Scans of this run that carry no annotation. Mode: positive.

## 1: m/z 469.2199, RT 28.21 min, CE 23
74.968 27
131.929 26
200.002 24
216.903 23
306.902 24
361.086 25
384.863 26
440.880 25
442.422 23
469.220 100

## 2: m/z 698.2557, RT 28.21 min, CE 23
95.917 40
108.927 41
239.095 58
268.773 38
295.103 100
369.123 73
374.337 39

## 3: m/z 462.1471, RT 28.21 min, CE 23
52.208 76
104.475 87
105.695 100
166.046 85
204.014 84
209.984 97

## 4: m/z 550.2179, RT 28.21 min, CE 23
58.384 85
59.651 97
78.679 97
82.531 100
101.988 89
146.142 90
176.423 96
252.519 96

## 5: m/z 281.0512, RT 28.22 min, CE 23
101.922 53
114.930 55
198.002 54
281.052 100

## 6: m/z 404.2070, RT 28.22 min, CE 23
58.891 100
61.004 93
92.922 95
95.066 80
248.250 100

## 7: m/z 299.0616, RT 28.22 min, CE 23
111.043 45
157.960 47
299.062 100

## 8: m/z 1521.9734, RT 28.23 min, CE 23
184.714 27
213.412 30
384.531 32
397.401 29
464.720 34
563.230 29
611.585 28
1196.183 29
1521.983 100

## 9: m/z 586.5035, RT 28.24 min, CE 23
88.978 86
176.199 100
202.844 79
451.222 75

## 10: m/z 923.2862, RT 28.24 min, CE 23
292.047 15
299.872 13
299.898 13
584.290 14
621.910 12
720.009 16
725.559 16
923.283 100

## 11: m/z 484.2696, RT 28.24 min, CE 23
65.806 100
71.122 91
75.402 84
76.984 82
83.042 86
84.470 99
183.600 99

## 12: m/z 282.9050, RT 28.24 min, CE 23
51.331 85
114.340 98
126.630 100

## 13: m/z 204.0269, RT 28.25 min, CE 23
180.786 14
204.027 100

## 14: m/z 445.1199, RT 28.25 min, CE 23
58.891 31
89.102 33
175.805 28
322.766 29
359.029 100

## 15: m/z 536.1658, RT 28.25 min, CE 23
81.897 23
188.142 22
200.200 21
281.051 31
299.061 100
357.756 21
415.036 39
475.784 21
528.755 21
532.564 20

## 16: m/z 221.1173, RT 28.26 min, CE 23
88.978 11
90.977 62
134.945 9
221.117 100

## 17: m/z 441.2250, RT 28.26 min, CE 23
68.031 5
93.937 4
96.976 4
104.115 5
171.908 5
188.786 4
202.066 7
339.394 5
441.224 100

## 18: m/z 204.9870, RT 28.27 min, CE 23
50.991 8
67.977 7
82.056 7
88.978 18
115.871 8
202.089 15
204.987 100

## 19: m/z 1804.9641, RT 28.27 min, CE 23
188.561 83
191.066 81
208.044 83
209.497 83
210.076 81
269.465 94
394.284 83
672.931 93
912.398 100
1459.283 98

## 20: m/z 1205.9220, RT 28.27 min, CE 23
199.873 89
305.115 100
342.759 85
392.995 82
434.348 85
672.785 89
1065.424 84
1147.805 90

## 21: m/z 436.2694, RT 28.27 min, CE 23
63.892 86
66.089 89
120.880 92
127.920 89
172.022 100
275.878 89

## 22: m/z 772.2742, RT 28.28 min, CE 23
103.868 83
309.231 96
324.742 89
345.341 98
352.863 98
470.546 87
472.556 87
700.862 100

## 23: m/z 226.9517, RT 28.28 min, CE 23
59.986 71
85.049 72
90.977 100
132.165 68
146.876 61
153.178 65

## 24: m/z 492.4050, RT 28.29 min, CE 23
64.977 79
76.926 96
81.937 100
85.878 79
144.877 96
335.287 82
446.976 83

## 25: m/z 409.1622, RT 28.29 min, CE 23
118.952 25
129.858 27
295.061 24
409.161 100

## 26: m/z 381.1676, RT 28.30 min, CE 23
61.071 6
80.877 6
196.139 6
200.778 6
257.710 5
305.163 6
369.929 6
381.167 100

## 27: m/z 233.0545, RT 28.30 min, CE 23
88.978 18
174.900 15
216.896 15
233.054 100

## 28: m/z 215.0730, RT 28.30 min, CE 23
64.990 23
72.058 26
104.030 26
186.923 46
191.074 23
215.073 100

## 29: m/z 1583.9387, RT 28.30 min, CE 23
210.938 71
346.654 74
347.134 67
682.564 100
870.074 96
1048.818 83
1474.198 76

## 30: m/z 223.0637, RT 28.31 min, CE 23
54.037 17
58.997 18
94.028 20
223.064 100

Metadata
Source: Homo sapiens
Mass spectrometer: Thermo Orbitrap Exploris 240
Run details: time: 72 hours post infection; material: cultured fibroblast cells; treatment: HCMV infection (TB40/E-GFP); strain: HFF-hTERT fibroblasts; sample source: Primary human fibroblast cells (HFF)
Study: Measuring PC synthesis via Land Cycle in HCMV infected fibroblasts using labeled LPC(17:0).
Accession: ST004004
